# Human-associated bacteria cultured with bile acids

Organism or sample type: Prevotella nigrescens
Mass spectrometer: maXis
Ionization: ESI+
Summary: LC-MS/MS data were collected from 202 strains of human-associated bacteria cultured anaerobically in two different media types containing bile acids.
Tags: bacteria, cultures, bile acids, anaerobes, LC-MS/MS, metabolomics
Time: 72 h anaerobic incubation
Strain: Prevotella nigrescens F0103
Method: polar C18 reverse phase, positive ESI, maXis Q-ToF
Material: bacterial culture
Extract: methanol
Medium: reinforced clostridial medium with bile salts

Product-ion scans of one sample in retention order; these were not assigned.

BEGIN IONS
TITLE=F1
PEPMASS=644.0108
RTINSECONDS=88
175.116 100
644.009 70
457.198 68
486.219 63
329.165 62
127.087 55
537.727 51
157.098 49
488.201 49
409.132 45
END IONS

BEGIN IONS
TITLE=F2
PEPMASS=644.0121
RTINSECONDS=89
457.202 100
644.008 93
385.147 78
486.220 71
341.665 67
158.094 63
344.162 63
175.121 59
86.098 50
521.295 48
END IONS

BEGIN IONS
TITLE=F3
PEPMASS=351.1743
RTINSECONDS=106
329.197 100
255.147 93
120.081 89
86.096 77
129.102 70
312.175 66
166.088 55
153.097 51
104.053 51
110.071 49
END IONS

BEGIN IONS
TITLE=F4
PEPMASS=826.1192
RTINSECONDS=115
622.028 100
188.071 39
623.032 16
205.097 15
189.076 3
624.034 3
206.101 2
146.060 2
END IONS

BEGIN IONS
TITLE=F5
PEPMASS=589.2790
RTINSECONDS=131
202.083 100
285.120 99
187.108 66
303.130 58
346.151 27
275.135 24
268.091 24
286.117 24
110.072 18
304.122 18
END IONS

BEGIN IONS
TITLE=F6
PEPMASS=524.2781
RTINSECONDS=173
425.208 100
171.150 66
376.682 61
425.710 54
199.144 37
377.185 22
508.238 18
426.206 12
377.685 11
245.117 9
END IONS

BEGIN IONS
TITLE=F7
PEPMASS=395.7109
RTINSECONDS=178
245.128 100
120.082 58
136.076 51
261.119 40
217.135 33
318.141 31
229.157 26
233.131 26
302.153 24
319.152 23
END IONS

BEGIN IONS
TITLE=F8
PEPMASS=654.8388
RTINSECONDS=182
360.190 100
129.103 26
297.181 22
474.734 16
475.246 14
249.163 13
459.251 12
211.142 12
216.125 11
181.097 11
END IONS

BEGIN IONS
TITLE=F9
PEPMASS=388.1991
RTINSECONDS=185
297.143 100
171.148 85
368.671 72
320.146 60
120.079 47
197.125 44
86.097 43
385.166 37
362.161 35
347.183 34
END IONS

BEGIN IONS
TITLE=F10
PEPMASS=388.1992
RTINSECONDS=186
171.151 100
368.673 51
297.147 33
320.144 29
361.663 26
384.668 25
120.080 23
369.169 21
352.658 18
342.180 18
END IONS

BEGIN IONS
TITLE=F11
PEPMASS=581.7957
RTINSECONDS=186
581.792 100
532.259 49
482.732 31
523.755 23
532.763 21
86.097 17
509.258 16
533.253 13
171.146 13
419.217 13
END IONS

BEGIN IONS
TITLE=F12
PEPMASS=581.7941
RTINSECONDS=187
581.794 100
171.149 82
475.731 81
136.077 59
129.103 54
433.196 50
158.140 46
86.100 42
509.256 40
84.082 40
END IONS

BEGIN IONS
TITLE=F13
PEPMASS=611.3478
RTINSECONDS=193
245.114 100
296.197 30
197.130 23
246.116 14
583.323 13
395.266 11
342.179 11
120.082 10
455.262 8
86.097 8
END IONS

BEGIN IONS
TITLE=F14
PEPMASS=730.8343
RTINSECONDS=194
730.832 100
86.098 84
323.173 44
664.323 38
230.111 38
681.830 37
681.352 36
245.110 36
569.745 35
678.316 34
END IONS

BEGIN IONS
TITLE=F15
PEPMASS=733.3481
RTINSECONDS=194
730.327 100
730.847 69
731.341 52
120.079 26
663.805 24
263.142 23
644.029 23
245.113 22
622.017 20
719.359 20
END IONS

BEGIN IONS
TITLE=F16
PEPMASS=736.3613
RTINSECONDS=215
736.359 100
671.839 21
600.304 14
600.663 14
276.989 12
559.299 12
644.018 11
646.820 10
663.355 10
614.294 10
END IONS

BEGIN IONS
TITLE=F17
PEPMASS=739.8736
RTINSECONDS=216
736.357 100
737.357 53
736.867 48
194.034 34
614.297 26
630.836 23
717.363 22
508.273 21
727.852 21
736.304 20
END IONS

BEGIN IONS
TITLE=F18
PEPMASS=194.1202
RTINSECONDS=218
135.046 100
107.049 58
151.090 8
135.925 8
159.943 7
145.978 7
92.061 7
98.058 7
152.110 7
169.138 7
END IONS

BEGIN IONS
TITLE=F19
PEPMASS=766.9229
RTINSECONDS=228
409.207 100
583.328 80
344.179 80
508.272 76
509.280 43
455.263 34
227.104 31
381.213 30
607.336 28
310.139 25
END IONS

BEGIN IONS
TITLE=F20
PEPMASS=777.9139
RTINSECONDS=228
157.084 100
344.184 93
409.212 71
508.278 58
509.298 39
480.296 33
381.212 29
384.188 29
584.338 29
310.140 27
END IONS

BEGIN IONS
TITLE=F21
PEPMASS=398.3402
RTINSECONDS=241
398.340 100
115.960 11
214.913 10
206.925 10
254.122 10
79.056 9
274.962 9
307.364 9
390.959 8
210.859 8
END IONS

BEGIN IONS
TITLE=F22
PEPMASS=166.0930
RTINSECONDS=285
84.960 100
103.055 21
120.082 20
109.074 12
102.970 8
119.075 7
93.073 6
125.009 5
139.101 5
164.083 5
END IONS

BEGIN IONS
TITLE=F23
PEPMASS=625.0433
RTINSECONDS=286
622.030 100
623.032 17
540.005 12
477.989 6
558.014 4
393.970 3
475.996 3
455.988 2
541.008 2
331.953 2
END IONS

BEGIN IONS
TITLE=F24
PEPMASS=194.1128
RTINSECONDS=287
135.045 100
107.049 38
141.973 14
108.051 12
93.077 12
132.930 9
107.960 7
117.937 7
151.950 6
151.022 6
END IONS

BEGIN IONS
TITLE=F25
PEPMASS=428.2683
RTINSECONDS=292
355.264 100
356.267 28
245.154 7
411.220 5
373.273 5
357.268 5
337.253 4
374.278 3
147.118 3
213.165 3
END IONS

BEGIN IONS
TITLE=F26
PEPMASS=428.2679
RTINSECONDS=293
355.264 100
356.267 29
373.274 5
411.223 5
245.155 5
199.149 5
337.253 5
213.166 4
357.269 4
147.117 3
END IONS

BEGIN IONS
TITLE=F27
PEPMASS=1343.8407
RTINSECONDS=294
839.565 100
840.568 54
431.277 45
841.571 14
432.283 10
842.573 3
449.289 2
450.294 2
END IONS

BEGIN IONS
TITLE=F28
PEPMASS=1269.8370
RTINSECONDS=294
861.546 100
862.548 41
453.257 15
863.551 12
856.535 6
855.533 4
857.541 4
471.262 3
864.553 3
431.284 3
END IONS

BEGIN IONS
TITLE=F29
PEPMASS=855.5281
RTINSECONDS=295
855.529 100
465.250 45
447.241 33
466.254 23
483.262 17
431.281 12
449.262 9
453.260 9
484.271 8
448.246 6
END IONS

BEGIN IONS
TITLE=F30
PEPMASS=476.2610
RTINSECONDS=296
355.263 100
465.250 83
447.245 49
356.265 35
432.276 28
466.253 19
429.234 16
245.156 13
456.245 12
147.115 11
END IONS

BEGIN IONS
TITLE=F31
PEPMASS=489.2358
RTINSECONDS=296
465.253 100
80.948 47
447.239 34
429.231 28
431.276 21
453.263 17
483.262 14
457.254 9
82.945 7
433.242 6
END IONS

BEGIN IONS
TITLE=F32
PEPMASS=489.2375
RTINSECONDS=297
465.254 100
80.948 40
447.244 36
431.275 29
429.238 20
411.223 17
453.254 13
82.945 12
448.239 12
337.250 11
END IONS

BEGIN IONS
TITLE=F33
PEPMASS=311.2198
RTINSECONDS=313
311.222 100
271.207 11
210.107 9
260.946 9
193.019 8
144.994 8
250.942 7
162.007 6
166.866 6
214.915 6
END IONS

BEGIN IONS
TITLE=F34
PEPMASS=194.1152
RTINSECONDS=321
135.045 100
107.050 72
136.045 21
133.929 12
132.031 11
148.111 11
95.058 10
178.993 9
167.979 7
161.049 6
END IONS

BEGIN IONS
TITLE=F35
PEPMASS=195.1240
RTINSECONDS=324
107.049 100
135.044 99
98.060 12
136.049 11
192.912 8
178.062 8
164.977 7
176.093 7
108.932 7
149.975 6
END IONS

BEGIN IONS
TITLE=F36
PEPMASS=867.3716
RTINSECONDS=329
453.166 100
455.169 16
454.177 11
604.338 4
443.997 3
456.175 3
846.812 3
644.762 2
135.004 2
455.123 2
END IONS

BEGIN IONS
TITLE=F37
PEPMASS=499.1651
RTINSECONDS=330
83.061 100
437.188 47
143.000 25
267.084 17
124.990 15
144.009 15
158.915 15
381.165 15
233.932 13
278.858 13
END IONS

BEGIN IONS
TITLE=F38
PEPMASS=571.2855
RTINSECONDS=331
437.194 100
438.197 44
86.104 12
439.191 11
569.321 11
230.891 11
254.900 10
97.105 10
226.904 10
452.979 9
END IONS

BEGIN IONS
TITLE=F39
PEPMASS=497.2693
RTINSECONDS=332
437.192 100
83.061 38
438.202 33
185.018 15
277.070 14
161.014 11
407.437 9
318.963 8
365.096 8
124.988 8
END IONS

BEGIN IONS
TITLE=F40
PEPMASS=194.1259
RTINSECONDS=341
135.042 100
107.049 28
108.054 7
149.106 7
106.942 7
152.082 6
172.911 6
100.934 6
160.016 6
94.946 5
END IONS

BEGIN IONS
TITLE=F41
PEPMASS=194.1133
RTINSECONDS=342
135.044 100
107.051 39
108.051 10
188.974 8
106.069 7
132.029 7
163.104 7
152.066 6
154.075 6
136.046 5
END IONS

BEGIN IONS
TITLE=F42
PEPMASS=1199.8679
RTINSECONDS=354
415.282 100
416.286 25
807.574 23
433.293 16
808.578 12
434.296 4
417.289 4
809.581 3
END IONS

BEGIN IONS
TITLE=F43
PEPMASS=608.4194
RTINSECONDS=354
357.279 100
358.283 25
449.259 16
467.268 14
431.249 12
450.261 5
432.249 5
359.286 4
403.266 3
247.173 3
END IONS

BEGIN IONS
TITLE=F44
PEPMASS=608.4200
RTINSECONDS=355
357.280 100
358.283 29
449.258 21
467.270 17
431.248 14
450.258 7
432.251 5
161.133 4
412.271 4
468.268 4
END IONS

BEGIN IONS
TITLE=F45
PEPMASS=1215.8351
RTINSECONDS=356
823.539 100
824.542 52
829.555 15
825.544 13
437.266 10
431.250 4
830.558 3
826.549 3
827.537 2
END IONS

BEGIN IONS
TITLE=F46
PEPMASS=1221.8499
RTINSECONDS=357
829.556 100
437.264 57
830.559 54
825.546 21
824.541 20
831.561 16
438.267 15
823.542 10
826.544 9
827.539 8
END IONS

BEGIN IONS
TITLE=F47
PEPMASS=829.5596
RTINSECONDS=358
437.264 100
438.266 31
437.205 16
415.280 10
439.267 7
829.554 6
826.542 5
455.268 4
449.263 3
478.290 3
END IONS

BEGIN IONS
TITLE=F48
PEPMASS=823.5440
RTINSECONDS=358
823.539 100
437.266 17
431.258 14
449.257 13
627.901 12
627.387 9
628.399 5
629.888 5
748.695 5
416.283 4
END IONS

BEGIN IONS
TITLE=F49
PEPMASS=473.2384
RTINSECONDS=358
415.280 100
449.258 62
437.264 35
80.948 34
431.248 31
413.237 27
395.224 15
467.270 14
433.290 11
405.254 10
END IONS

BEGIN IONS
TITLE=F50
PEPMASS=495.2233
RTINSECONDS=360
437.266 100
438.267 15
431.246 15
375.186 14
288.165 12
318.907 11
357.992 11
294.815 10
467.701 10
413.242 10
END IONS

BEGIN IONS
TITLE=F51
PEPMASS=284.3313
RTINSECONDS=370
284.333 100
240.918 16
242.143 12
240.886 12
111.008 11
170.986 9
153.022 9
218.935 7
224.938 6
END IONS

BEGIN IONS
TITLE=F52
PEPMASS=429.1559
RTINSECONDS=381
311.297 100
90.976 59
158.963 35
184.888 12
128.954 11
218.920 9
235.055 9
81.071 9
348.088 9
244.872 8
END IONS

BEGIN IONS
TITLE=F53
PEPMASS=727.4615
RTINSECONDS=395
727.471 100
216.928 13
329.199 12
386.790 10
352.838 9
121.028 8
132.990 8
363.333 8
159.966 8
251.100 8
END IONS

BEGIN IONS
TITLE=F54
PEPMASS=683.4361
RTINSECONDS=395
683.436 100
128.952 14
179.073 9
471.330 9
681.468 8
391.199 8
120.084 7
131.048 7
429.085 7
443.439 7
END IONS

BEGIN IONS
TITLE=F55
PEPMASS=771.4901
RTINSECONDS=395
226.952 100
771.483 65
158.964 19
80.949 17
294.933 12
734.005 11
357.277 10
264.926 10
468.975 9
135.001 9
END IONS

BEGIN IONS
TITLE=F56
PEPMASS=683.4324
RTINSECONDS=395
683.436 100
226.953 11
90.976 8
446.117 5
282.975 5
200.951 5
294.870 5
282.282 5
444.704 5
128.952 4
END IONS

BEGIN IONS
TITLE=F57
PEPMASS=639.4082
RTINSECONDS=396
639.405 100
200.951 12
226.964 7
364.862 6
411.142 6
190.038 5
602.709 5
437.261 5
513.271 5
161.018 4
END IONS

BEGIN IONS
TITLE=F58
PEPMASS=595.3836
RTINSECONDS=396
595.380 100
184.893 26
200.950 25
252.879 16
320.864 14
190.922 13
409.076 12
90.979 11
121.030 8
410.139 8
END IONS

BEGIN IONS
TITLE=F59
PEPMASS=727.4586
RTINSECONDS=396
727.462 100
264.925 16
252.881 15
456.830 13
184.893 11
179.181 10
484.722 10
432.270 9
288.156 9
445.258 9
END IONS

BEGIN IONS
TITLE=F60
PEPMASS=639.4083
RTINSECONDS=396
639.401 100
636.435 13
240.924 9
283.259 9
378.911 9
218.963 8
300.236 8
226.952 7
320.863 7
216.926 6
END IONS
